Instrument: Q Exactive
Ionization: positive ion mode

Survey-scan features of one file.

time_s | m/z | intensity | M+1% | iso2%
281 | 527.201 | 1.1e5 | - | -
281 | 393.083 | 8.7e4 | - | -
281 | 306.099 | 8.6e4 | - | -
281 | 445.039 | 8.3e4 | - | -
281 | 484.147 | 7.0e4 | - | -
281 | 160.061 | 5.5e4 | - | -
281 | 169.061 | 5.2e4 | - | -
282 | 149.064 | 1.7e5 | - | -
282 | 400.065 | 1.0e5 | - | -
282 | 183.077 | 7.3e4 | - | -
282 | 159.077 | 6.1e4 | - | -
282 | 422.022 | 5.2e4 | - | -
284 | 88.076 | 3.0e5 | - | -
284 | 524.141 | 6.0e4 | - | -
284 | 215.066 | 5.9e4 | - | -
285 | 379.087 | 8.9e4 | - | -
285 | 557.149 | 8.7e4 | - | -
285 | 477.066 | 8.5e4 | - | -
285 | 428.090 | 6.0e4 | - | -
285 | 142.086 | 4.9e4 | - | -
285 | 227.183 | 4.7e4 | - | -
286 | 252.034 | 7.1e4 | - | -
286 | 123.100 | 6.4e4 | - | -
286 | 127.050 | 5.8e4 | - | -
286 | 244.081 | 5.7e4 | - | -
288 | 558.145 | 4.4e5 | 20 | -
288 | 139.098 | 3.7e5 | - | -
288 | 137.046 | 1.7e5 | - | -
288 | 408.113 | 1.2e5 | - | -
288 | 376.087 | 1.1e5 | - | -
288 | 176.123 | 1.0e5 | - | -
288 | 290.087 | 8.8e4 | - | -
288 | 332.134 | 7.6e4 | - | -
288 | 171.029 | 7.0e4 | - | -
288 | 364.087 | 4.6e4 | - | -
289 | 436.108 | 2.3e5 | - | -
289 | 260.076 | 7.6e4 | - | -
289 | 271.064 | 7.1e4 | - | -
289 | 394.098 | 6.6e4 | - | -
289 | 396.113 | 6.5e4 | - | -
